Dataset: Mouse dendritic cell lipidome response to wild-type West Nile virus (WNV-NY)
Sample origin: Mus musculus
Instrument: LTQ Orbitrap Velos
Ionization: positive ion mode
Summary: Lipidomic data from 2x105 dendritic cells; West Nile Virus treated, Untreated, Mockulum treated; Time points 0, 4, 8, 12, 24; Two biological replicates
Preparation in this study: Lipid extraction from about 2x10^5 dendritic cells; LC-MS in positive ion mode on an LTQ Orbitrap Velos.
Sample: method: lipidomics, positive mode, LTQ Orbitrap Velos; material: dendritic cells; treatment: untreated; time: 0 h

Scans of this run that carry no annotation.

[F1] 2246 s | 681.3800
622.3909 | 100 / 673.1365 | 96 / 664.3843 | 39 / 195.0856 | 21 / 663.2410 | 20 / 623.2888 | 19 / 636.6257 | 19 / 547.2404 | 17 / 621.5551 | 15 / 652.5327 | 11 / 221.1943 | 11 / 400.0469 | 10 / 443.7898 | 10 / 184.0871 | 10 / 538.2263 | 9 / 625.4225 | 9 / 423.3426 | 7 / 596.4274 | 7

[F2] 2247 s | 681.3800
622.3691 | 100 / 672.9807 | 33 / 621.4916 | 30 / 663.6133 | 27 / 546.9846 | 19 / 636.4019 | 16 / 664.6068 | 14 / 623.6118 | 10 / 195.0198 | 9 / 580.6704 | 9 / 377.8441 | 9 / 626.7677 | 9 / 355.7379 | 8 / 596.4674 | 7 / 341.3705 | 6 / 499.9139 | 5 / 608.5433 | 4 / 566.4252 | 4

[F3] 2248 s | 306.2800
289.2377 | 100 / 288.2640 | 97 / 297.2381 | 40 / 245.9816 | 35 / 236.2895 | 33 / 260.2387 | 30 / 187.1256 | 26 / 298.3546 | 19 / 152.1351 | 18 / 231.2708 | 17 / 250.2332 | 15 / 261.2534 | 14 / 165.0125 | 13 / 193.1221 | 12 / 290.3574 | 9 / 263.3248 | 9 / 179.1061 | 8 / 149.0857 | 8

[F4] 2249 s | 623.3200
623.3234 | 100 / 434.1614 | 25 / 433.1584 | 14 / 435.1642 | 11 / 147.1183 | 3 / 378.0991 | 3 / 244.9997 | 3 / 377.0948 | 2 / 148.1216 | 2 / 296.1158 | 2 / 189.1653 | 1 / 190.1691 | 1 / 295.1125 | 1

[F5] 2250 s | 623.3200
567.2781 | 100 / 434.1938 | 60 / 417.1634 | 49 / 566.3073 | 42 / 511.2543 | 37 / 433.1686 | 36 / 510.2747 | 25 / 435.2366 | 15 / 336.1934 | 10 / 335.2486 | 9 / 272.1877 | 8 / 337.1699 | 8 / 361.0533 | 8 / 377.1002 | 7 / 565.3775 | 6 / 454.2062 | 6 / 271.1887 | 6 / 378.2017 | 6

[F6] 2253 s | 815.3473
194.9844 | 100 / 797.9397 | 7 / 796.6665 | 5

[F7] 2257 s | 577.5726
296.2825 | 100 / 282.2719 | 64 / 559.5306 | 26 / 569.0832 | 21 / 560.7238 | 9 / 519.6214 | 6 / 517.4644 | 6 / 448.3998 | 5 / 488.0229 | 5 / 505.6047 | 5

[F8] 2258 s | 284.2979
267.2845 | 100 / 266.1985 | 93 / 249.2229 | 50 / 247.2297 | 12 / 200.1405 | 7 / 166.1702 | 7 / 268.2279 | 6 / 144.0659 | 6 / 198.1261 | 5 / 116.0589 | 5 / 83.0374 | 5

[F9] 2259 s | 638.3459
582.2963 | 100 / 621.3298 | 20 / 581.3171 | 19

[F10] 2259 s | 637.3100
581.2480 | 100 / 525.1846 | 45 / 393.0903 | 28 / 337.0267 | 14 / 637.3043 | 9 / 469.1225 | 7 / 353.1909 | 7

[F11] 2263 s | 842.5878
807.8081 | 100 / 523.3304 | 91 / 824.9011 | 89 / 571.3682 | 78 / 782.4277 | 74 / 825.8195 | 70 / 813.3081 | 68 / 558.7604 | 65 / 585.7050 | 63 / 573.6160 | 61 / 308.9508 | 54 / 587.5743 | 52 / 784.7362 | 48 / 613.7035 | 48 / 564.3661 | 48 / 679.6295 | 48 / 787.5265 | 38 / 561.3210 | 34

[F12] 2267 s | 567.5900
284.2925 | 100 / 495.5142 | 41 / 549.4665 | 34 / 511.4224 | 34 / 509.5624 | 14 / 559.3339 | 9 / 510.5101 | 8 / 494.7982 | 6 / 423.4282 | 6 / 550.5093 | 5

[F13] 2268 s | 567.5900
284.2824 | 100 / 549.6542 | 52 / 495.5345 | 49 / 511.3203 | 42 / 550.6753 | 20 / 283.2903 | 15 / 509.5044 | 14 / 510.3614 | 8 / 512.2774 | 7 / 337.2405 | 6

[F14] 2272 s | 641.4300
219.1763 | 100 / 585.2648 | 13 / 423.3295 | 11 / 136.9663 | 5 / 238.8801 | 5 / 189.0042 | 5 / 375.0060 | 5 / 252.7252 | 5 / 300.9676 | 4 / 297.2784 | 4 / 329.2061 | 4 / 613.7826 | 4 / 102.0539 | 4 / 374.0100 | 4

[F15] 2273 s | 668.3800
623.3231 | 100 / 567.2595 | 17 / 511.1959 | 15 / 622.3194 | 12 / 510.1940 | 8 / 566.2565 | 6 / 336.1837 | 4

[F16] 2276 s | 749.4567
696.4980 | 100 / 731.6116 | 36 / 732.4878 | 27 / 665.4717 | 21 / 737.6084 | 16 / 714.4178 | 12 / 465.9129 | 12 / 391.1215 | 11 / 703.6249 | 11 / 644.5830 | 10 / 636.5341 | 10 / 691.2809 | 10 / 667.3655 | 10 / 473.2753 | 10 / 622.5533 | 9 / 620.3895 | 8 / 470.3058 | 8 / 468.4258 | 7

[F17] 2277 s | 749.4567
696.5282 | 100 / 731.6836 | 33 / 714.3494 | 24 / 620.3524 | 20 / 705.2778 | 17 / 532.4814 | 15 / 622.4117 | 14 / 645.8013 | 13 / 693.5415 | 13 / 564.4301 | 13 / 683.8867 | 13 / 575.4138 | 11 / 519.4250 | 11 / 365.2809 | 11 / 707.2867 | 11 / 704.5046 | 11 / 265.2245 | 11 / 732.3949 | 10

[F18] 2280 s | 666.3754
621.3170 | 100 / 509.1906 | 40 / 565.2543 | 15 / 335.1807 | 12 / 279.1175 | 9 / 271.2085 | 7 / 453.1281 | 6 / 433.1587 | 4

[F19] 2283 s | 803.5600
219.1875 | 100 / 220.0935 | 74 / 786.6907 | 51 / 730.5486 | 29 / 785.9619 | 25 / 221.1436 | 10 / 740.7511 | 10 / 785.0400 | 9 / 203.1419 | 6 / 759.3258 | 6 / 311.1729 | 6 / 577.9390 | 6 / 674.4316 | 6 / 729.6162 | 5 / 506.2247 | 4 / 586.2377 | 4 / 747.6271 | 4 / 717.6888 | 4

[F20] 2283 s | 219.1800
219.1765 | 100 / 141.0019 | 23 / 105.0459 | 4 / 95.0502 | 4 / 203.1451 | 4

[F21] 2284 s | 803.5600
219.1156 | 100 / 220.2046 | 89 / 786.5784 | 42 / 221.1283 | 22 / 785.7738 | 17 / 747.4810 | 12 / 730.4226 | 9 / 729.4362 | 9 / 784.5715 | 7 / 674.5608 | 7 / 740.4835 | 6 / 759.3104 | 6 / 702.4491 | 6 / 204.1557 | 5 / 768.7384 | 5 / 561.4401 | 5 / 718.4364 | 5 / 560.6423 | 5

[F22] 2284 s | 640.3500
584.2557 | 100 / 583.2526 | 27 / 528.1932 | 16 / 297.2805 | 14 / 434.1635 | 9 / 527.1974 | 7 / 387.1972 | 6 / 388.1986 | 5 / 433.1595 | 4 / 582.2513 | 4 / 317.3858 | 4

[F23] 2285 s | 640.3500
584.3103 | 100 / 623.4684 | 62 / 583.3245 | 34 / 622.7122 | 18 / 434.2178 | 10 / 433.1668 | 7 / 582.2933 | 6 / 298.3110 | 5 / 316.2350 | 4

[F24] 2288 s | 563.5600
117.0112 | 100 / 533.1666 | 20

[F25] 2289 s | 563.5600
533.1520 | 100 / 282.2641 | 32 / 534.1406 | 13 / 507.1254 | 4 / 417.1965 | 4

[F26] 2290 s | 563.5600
533.1818 | 100 / 282.2249 | 32 / 534.1819 | 13 / 563.5567 | 6 / 507.1601 | 5

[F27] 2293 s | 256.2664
238.2607 | 100 / 102.1293 | 36 / 239.1866 | 24 / 166.2146 | 24 / 170.1671 | 22 / 116.1546 | 21 / 220.2592 | 16 / 196.2099 | 12 / 177.9882 | 11 / 214.0728 | 10 / 143.0816 | 9 / 125.0729 | 8 / 200.1476 | 7 / 130.1548 | 6 / 110.1419 | 6 / 164.1875 | 6 / 142.1268 | 6 / 230.0987 | 6

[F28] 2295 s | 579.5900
296.2455 | 100 / 284.2584 | 55 / 561.5568 | 16 / 549.3308 | 10 / 570.8648 | 9 / 279.3076 | 7 / 297.1855 | 6 / 523.1864 | 6 / 521.5456 | 5 / 563.2378 | 5 / 524.1625 | 5 / 562.3842 | 4 / 550.3419 | 4 / 450.7036 | 4

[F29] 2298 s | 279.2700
261.2676 | 100 / 149.0730 | 11 / 262.2549 | 9 / 135.1136 | 7 / 205.1657 | 7 / 165.2158 | 7 / 191.0540 | 5 / 177.2010 | 5 / 121.0943 | 5 / 223.1247 | 5

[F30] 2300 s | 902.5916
603.6696 | 100 / 311.3770 | 68 / 885.7728 | 32 / 867.6891 | 27 / 884.9392 | 26 / 621.3943 | 17 / 857.7001 | 16 / 605.7048 | 15 / 691.5696 | 14 / 844.5389 | 10 / 807.4048 | 10 / 809.0544 | 9 / 724.2051 | 9 / 801.8751 | 8 / 607.5172 | 8 / 620.5657 | 7 / 413.3567 | 7 / 494.4310 | 7

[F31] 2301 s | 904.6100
887.6589 | 100 / 488.2357 | 45 / 869.6940 | 28 / 311.3687 | 17 / 886.2610 | 15 / 637.5118 | 7 / 624.4689 | 7 / 825.7676 | 7 / 860.6383 | 7 / 592.4945 | 7 / 813.7251 | 7 / 621.2493 | 7 / 536.0607 | 7 / 429.4713 | 6 / 604.7169 | 6 / 633.6453 | 6 / 859.0223 | 6 / 844.6697 | 6

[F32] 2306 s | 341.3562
323.2695 | 100 / 267.3128 | 46 / 324.3607 | 39 / 269.2288 | 22 / 239.2184 | 16 / 257.1901 | 15 / 97.1188 | 15 / 123.0790 | 15 / 325.0604 | 14 / 81.0985 | 14 / 95.0548 | 13 / 249.2953 | 13 / 291.2480 | 11 / 309.3779 | 11 / 229.1078 | 11 / 220.9366 | 10 / 286.2224 | 10 / 243.2878 | 8

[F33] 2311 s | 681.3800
622.4258 | 100 / 621.5956 | 58 / 636.4591 | 51 / 194.9423 | 30 / 663.5432 | 26 / 664.3870 | 20 / 398.2672 | 10 / 628.2866 | 9 / 237.1786 | 9 / 552.3982 | 8 / 672.4677 | 8 / 673.0858 | 8 / 486.8503 | 7 / 637.4524 | 7 / 616.9597 | 7 / 625.2764 | 7 / 367.3713 | 7 / 645.4037 | 6

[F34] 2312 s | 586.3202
333.9965 | 100 / 296.2831 | 79 / 290.9783 | 41 / 272.9128 | 21 / 314.3793 | 16 / 569.4621 | 11 / 252.9249 | 7 / 290.0671 | 6 / 226.1533 | 6 / 240.2611 | 4

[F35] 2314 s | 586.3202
334.0601 | 100 / 296.2785 | 63 / 291.0103 | 53 / 314.3794 | 26 / 273.0316 | 23 / 569.5678 | 16 / 253.0468 | 7 / 290.0361 | 5 / 240.2340 | 5 / 523.4533 | 4 / 568.5583 | 4

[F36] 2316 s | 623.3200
623.3238 | 100 / 434.1619 | 24 / 433.1585 | 14 / 435.1647 | 9 / 147.1184 | 3 / 244.9998 | 3 / 378.0992 | 3 / 377.0950 | 2 / 148.1217 | 2 / 295.1135 | 1 / 296.1155 | 1 / 239.0503 | 1 / 190.1690 | 1 / 321.0327 | 1

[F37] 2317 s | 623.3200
567.3196 | 100 / 434.1943 | 68 / 417.1898 | 60 / 433.2018 | 48 / 566.3533 | 39 / 511.2620 | 38 / 510.2561 | 27 / 435.1844 | 19 / 336.2095 | 10 / 361.0777 | 9 / 454.1823 | 8 / 337.1937 | 8 / 377.1099 | 8 / 335.1715 | 7 / 378.1420 | 7 / 272.2185 | 7 / 271.2260 | 6 / 279.1204 | 6

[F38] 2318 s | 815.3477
195.0086 | 100 / 797.5573 | 21 / 798.5021 | 11

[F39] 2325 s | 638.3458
582.3035 | 100 / 581.3248 | 24 / 621.3519 | 16 / 582.9741 | 5 / 526.2292 | 4

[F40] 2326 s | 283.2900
266.2931 | 100 / 248.2792 | 58 / 247.2743 | 6

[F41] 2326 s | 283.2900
266.2683 | 100 / 248.2544 | 57 / 265.2328 | 12 / 247.2553 | 6

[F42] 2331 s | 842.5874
842.5978 | 100 / 824.8975 | 37 / 447.3598 | 27 / 608.5336 | 18 / 476.9316 | 18 / 311.3176 | 14 / 758.7882 | 14 / 606.7941 | 14 / 389.2207 | 14 / 786.4058 | 13 / 679.5736 | 13 / 587.6898 | 11 / 565.6896 | 11 / 749.1631 | 11 / 272.2227 | 10 / 746.4452 | 10 / 543.3259 | 10 / 215.1620 | 10

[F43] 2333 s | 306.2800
289.2402 | 100 / 288.2702 | 95 / 278.2678 | 40 / 246.1920 | 33 / 264.2617 | 30 / 297.7297 | 25 / 151.1124 | 23 / 169.0782 | 23 / 265.0808 | 22 / 236.2887 | 20 / 222.2400 | 19 / 260.2492 | 19 / 289.9153 | 17 / 161.9117 | 15 / 152.1357 | 14 / 164.2058 | 13 / 195.0849 | 13 / 185.2141 | 12

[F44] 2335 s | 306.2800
288.3157 | 100 / 247.2910 | 75 / 289.2048 | 54 / 297.1120 | 19 / 272.0402 | 19 / 262.2045 | 19 / 278.1938 | 13 / 231.7453 | 12 / 250.2607 | 11 / 251.2741 | 11 / 261.1635 | 11 / 252.1315 | 11 / 228.1999 | 10 / 263.1830 | 10 / 204.0963 | 9 / 297.7557 | 8 / 195.1285 | 7 / 271.3406 | 7

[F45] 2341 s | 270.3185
270.3182 | 100 / 158.1557 | 10

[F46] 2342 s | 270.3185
158.1486 | 100 / 252.1399 | 45 / 210.1107 | 16 / 234.1866 | 14 / 215.0859 | 14 / 238.0261 | 9 / 113.1074 | 9 / 189.0688 | 7 / 153.1160 | 6 / 239.1465 | 5 / 111.0995 | 5 / 242.2145 | 4

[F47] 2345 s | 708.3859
621.3846 | 100 / 663.6017 | 77 / 667.2878 | 37 / 291.2222 | 20 / 292.3351 | 18 / 690.4425 | 8 / 691.5238 | 8 / 607.4816 | 6 / 579.4185 | 5

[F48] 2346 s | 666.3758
621.3167 | 100 / 509.1905 | 37 / 565.2540 | 17 / 335.1805 | 11 / 279.1172 | 8 / 271.2084 | 7 / 453.1273 | 7 / 433.1591 | 5

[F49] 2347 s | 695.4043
637.3480 | 100 / 581.2861 | 23 / 353.1911 | 12 / 695.3944 | 10

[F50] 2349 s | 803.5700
219.1199 | 100 / 220.1056 | 72 / 786.5563 | 59 / 785.5696 | 22 / 221.1091 | 20 / 730.5221 | 10 / 387.3311 | 8 / 768.6378 | 8 / 729.6217 | 6 / 674.5470 | 5 / 182.1531 | 5 / 204.1732 | 4

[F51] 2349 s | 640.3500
640.3580 | 100 / 584.3019 | 74 / 355.1973 | 56 / 354.1944 | 48 / 356.1995 | 34 / 583.2993 | 26 / 353.1912 | 18 / 528.2370 | 16 / 165.0328 | 15 / 584.2255 | 15 / 527.2350 | 13 / 298.1317 | 10 / 299.1370 | 7 / 331.1303 | 7 / 166.0359 | 6 / 528.1782 | 6 / 297.1284 | 6 / 167.0363 | 5

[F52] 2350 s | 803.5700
219.0895 | 100 / 220.1209 | 75 / 786.3500 | 47 / 221.1316 | 18 / 730.4329 | 14 / 785.0858 | 7 / 747.5499 | 5 / 674.3752 | 5 / 203.0778 | 4 / 768.5968 | 4 / 562.1504 | 4

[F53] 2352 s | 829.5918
219.2367 | 100 / 811.4427 | 41 / 812.7462 | 29 / 573.7736 | 19 / 766.6117 | 15 / 572.8320 | 10 / 745.4658 | 9 / 773.5566 | 9 / 574.6932 | 9 / 551.7710 | 8 / 611.3801 | 8 / 688.3925 | 7 / 771.4733 | 7 / 492.3137 | 7 / 353.3006 | 7 / 619.2896 | 7 / 754.0828 | 7 / 571.4418 | 6

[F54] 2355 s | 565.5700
509.1977 | 100 / 282.2631 | 24 / 335.1800 | 17 / 284.2646 | 17 / 271.1703 | 11 / 279.0935 | 7 / 453.1400 | 6 / 281.3043 | 6 / 215.0487 | 5 / 309.3093 | 5 / 510.1757 | 4

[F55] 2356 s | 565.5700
509.2556 | 100 / 282.2951 | 24 / 335.2061 | 15 / 284.2899 | 13 / 271.2836 | 11 / 453.1744 | 6 / 279.1183 | 5

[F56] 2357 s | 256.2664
238.2199 | 100 / 239.2840 | 84 / 221.2010 | 67 / 196.2052 | 41 / 116.1135 | 40 / 203.2263 | 35 / 200.1076 | 27 / 210.2567 | 25 / 199.1229 | 23 / 179.9489 | 22 / 172.1595 | 22 / 151.0774 | 19 / 214.1946 | 18 / 201.0865 | 16 / 170.0793 | 16 / 228.1786 | 15 / 163.1875 | 14 / 211.1025 | 14

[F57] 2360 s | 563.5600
282.2796 | 100 / 545.5461 | 14 / 533.4021 | 11 / 265.2787 | 6 / 546.7956 | 6 / 507.2561 | 5 / 534.2972 | 5 / 283.1454 | 4

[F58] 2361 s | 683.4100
638.3524 | 100 / 582.2900 | 40 / 354.1946 | 15 / 353.1912 | 14 / 581.2871 | 8 / 637.3483 | 7 / 526.2264 | 5

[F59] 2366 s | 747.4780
730.4423 | 100 / 612.8865 | 69 / 738.9666 | 68 / 717.0759 | 67 / 221.1732 | 58 / 729.4398 | 51 / 377.8939 | 46 / 613.5730 | 42 / 637.4816 | 38 / 576.1675 | 36 / 251.8685 | 32 / 385.4758 | 32 / 691.5560 | 31 / 739.6649 | 30 / 341.3859 | 28 / 333.7709 | 28 / 695.2478 | 26 / 606.7205 | 24

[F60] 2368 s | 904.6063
887.8513 | 100 / 886.6107 | 55 / 826.4188 | 37 / 681.6587 | 37 / 605.7755 | 35 / 290.7988 | 29 / 733.6643 | 27 / 621.6888 | 26 / 633.7731 | 23 / 769.5413 | 23 / 551.7046 | 20 / 624.1091 | 18 / 593.5505 | 18 / 465.3031 | 17 / 549.5028 | 17 / 472.0952 | 15 / 339.3392 | 14 / 825.0221 | 14

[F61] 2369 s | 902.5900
603.6707 | 100 / 784.3611 | 94 / 768.3744 | 76 / 690.5004 | 59 / 311.2676 | 53 / 824.4503 | 50 / 885.6488 | 41 / 783.4204 | 31 / 857.6945 | 26 / 605.7012 | 25 / 817.5977 | 19 / 842.6736 | 19 / 689.3947 | 16 / 802.6066 | 16 / 729.2805 | 13 / 808.7343 | 13 / 785.0609 | 12 / 855.6356 | 11

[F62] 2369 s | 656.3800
555.3067 | 100 / 611.3700 | 61 / 499.2448 | 49 / 133.0872 | 26 / 600.2639 | 15 / 311.2946 | 9 / 177.1138 | 7 / 128.8517 | 6 / 340.6842 | 6 / 535.9529 | 5 / 595.3331 | 5 / 464.2486 | 5 / 270.3316 | 5 / 253.9655 | 5 / 389.3647 | 5 / 150.9071 | 5 / 169.0670 | 4 / 569.7546 | 4

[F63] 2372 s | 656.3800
639.4590 | 100 / 611.4303 | 60 / 638.6600 | 12 / 600.4012 | 7 / 612.2391 | 5

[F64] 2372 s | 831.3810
195.0381 | 100 / 116.9692 | 31 / 637.3477 | 10 / 581.2848 | 5

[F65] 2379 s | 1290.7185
686.3481 | 100 / 685.3960 | 74 / 669.6924 | 12 / 683.2293 | 11 / 670.3491 | 8 / 1258.7159 | 8 / 1010.2113 | 8 / 531.3281 | 7 / 858.5045 | 7 / 668.2167 | 6

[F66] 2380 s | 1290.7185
686.3053 | 100 / 685.3587 | 81 / 684.1678 | 39 / 670.5460 | 32 / 669.2937 | 29 / 626.3082 | 18 / 1020.9810 | 16 / 1196.8099 | 13 / 653.4021 | 12 / 780.8926 | 12 / 1254.7516 | 11 / 938.6387 | 11 / 804.6732 | 10 / 1273.1447 | 9 / 937.3553 | 7 / 706.4439 | 7 / 754.1267 | 6 / 1205.7433 | 4

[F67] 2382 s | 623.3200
623.3240 | 100 / 434.1619 | 27 / 433.1588 | 14 / 435.1648 | 10 / 245.0001 | 3 / 147.1185 | 3 / 378.0983 | 2 / 377.0959 | 2 / 148.1216 | 2 / 295.1131 | 2 / 189.1662 | 1 / 321.0314 | 1 / 190.1693 | 1 / 296.1167 | 1

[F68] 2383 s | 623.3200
567.2902 | 100 / 623.3196 | 84 / 434.1678 | 80 / 417.1675 | 58 / 433.1702 | 50 / 511.2430 | 39 / 566.3264 | 39 / 510.2182 | 34 / 435.1604 | 18 / 336.1541 | 10 / 272.2600 | 9 / 337.1947 | 9 / 377.1088 | 8 / 335.1256 | 8 / 378.1836 | 8 / 271.1573 | 7 / 361.1173 | 7 / 454.1524 | 6

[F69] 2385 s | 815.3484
194.9404 | 100 / 797.5950 | 15 / 798.5803 | 11 / 311.3066 | 6 / 686.3252 | 4

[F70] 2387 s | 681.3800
622.4608 | 100 / 637.3975 | 62 / 621.7736 | 11 / 662.9062 | 11 / 194.9905 | 10 / 623.4797 | 8 / 619.4670 | 5 / 636.4867 | 5 / 609.5020 | 5 / 645.5015 | 5 / 663.6332 | 5 / 562.9514 | 5 / 567.4510 | 4 / 450.8839 | 4

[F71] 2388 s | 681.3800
622.4423 | 100 / 637.4811 | 62 / 621.4856 | 18 / 195.0985 | 12 / 625.4252 | 10 / 623.3064 | 10 / 663.7465 | 8 / 585.5737 | 8 / 635.7576 | 7 / 638.8154 | 6 / 416.4541 | 6 / 636.3739 | 6 / 303.1146 | 5 / 596.5414 | 5 / 597.5919 | 5 / 569.2720 | 4 / 652.3065 | 4 / 546.8901 | 4

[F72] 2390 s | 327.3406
250.9356 | 100 / 309.3642 | 23 / 174.9893 | 13 / 310.3478 | 8 / 251.9114 | 8 / 293.2335 | 8 / 285.2487 | 7 / 271.2669 | 6 / 291.3377 | 4

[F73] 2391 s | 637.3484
637.3497 | 100 / 353.1913 | 85 / 581.2909 | 83 / 525.2274 | 18 / 165.0329 | 12 / 297.1284 | 9 / 581.2128 | 8 / 241.0650 | 6 / 525.1640 | 3

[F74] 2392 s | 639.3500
639.3561 | 100 / 583.2915 | 78 / 354.1943 | 58 / 582.2886 | 51 / 353.1908 | 37 / 355.1970 | 27 / 527.2285 | 14 / 526.2244 | 14 / 165.0327 | 12 / 297.1282 | 6 / 298.1309 | 5 / 241.0648 | 5 / 581.2877 | 5 / 166.0359 | 4
